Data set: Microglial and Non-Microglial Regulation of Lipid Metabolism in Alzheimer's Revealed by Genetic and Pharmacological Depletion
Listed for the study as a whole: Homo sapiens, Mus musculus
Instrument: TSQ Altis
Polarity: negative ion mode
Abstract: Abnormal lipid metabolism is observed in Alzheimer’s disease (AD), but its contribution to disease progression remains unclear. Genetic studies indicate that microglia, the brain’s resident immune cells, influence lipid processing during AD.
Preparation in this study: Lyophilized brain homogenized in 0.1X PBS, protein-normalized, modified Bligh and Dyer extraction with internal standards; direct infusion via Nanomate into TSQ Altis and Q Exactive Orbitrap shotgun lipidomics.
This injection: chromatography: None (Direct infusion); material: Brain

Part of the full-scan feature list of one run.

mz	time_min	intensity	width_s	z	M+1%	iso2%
953.6	0.71	3.8e4	17	-	-	-
955.5	0.71	3.5e4	4	-	-	-
959.7	0.71	3.3e4	6	-	-	-
979.1	0.72	5.6e4	4	-	-	-
677.8	0.72	5.5e4	10	-	-	-
922.8	0.72	5.3e4	8	-	-	-
639.9	0.72	5.1e4	6	-	-	-
647.7	0.72	5.0e4	10	-	-	-
921.0	0.72	4.9e4	5	-	-	-
911.1	0.72	4.7e4	12	-	-	-
856.1	0.72	3.9e4	6	-	-	-
932.9	0.72	3.0e4	11	-	-	-
753.2	0.73	1.2e5	18	-	-	-
720.2	0.73	7.4e4	5	-	-	-
785.7	0.73	5.8e4	14	-	-	-
998.7	0.73	4.2e4	7	1	76	-
618.5	0.73	3.7e4	10	-	-	-
973.2	0.73	3.4e4	7	-	-	-
761.4	0.75	1.1e5	14	-	-	-
660.2	0.75	7.5e4	10	-	-	-
925.4	0.75	6.7e4	18	-	-	-
667.3	0.75	6.1e4	25	-	-	-
891.6	0.75	6.0e4	17	-	-	-
672.7	0.75	5.5e4	8	-	-	-
874.4	0.75	5.5e4	26	-	-	-
605.3	0.75	5.5e4	10	-	-	-
986.5	0.75	4.5e4	18	-	-	-
900.3	0.75	4.4e4	6	-	-	-
895.1	0.75	4.3e4	4	-	-	-
962.1	0.75	3.9e4	7	-	-	-
760.2	0.76	1.3e5	10	-	-	-
721.2	0.76	8.4e4	13	-	-	-
956.4	0.76	3.5e4	11	-	-	-
912.1	0.76	2.9e4	10	-	-	-
720.5	0.78	9.1e4	30	-	-	-
798.0	0.78	8.4e4	9	-	-	-
630.2	0.78	7.9e4	17	-	-	-
860.9	0.78	6.5e4	5	-	-	-
601.9	0.78	6.4e4	12	-	-	-
824.1	0.78	5.8e4	5	-	-	-
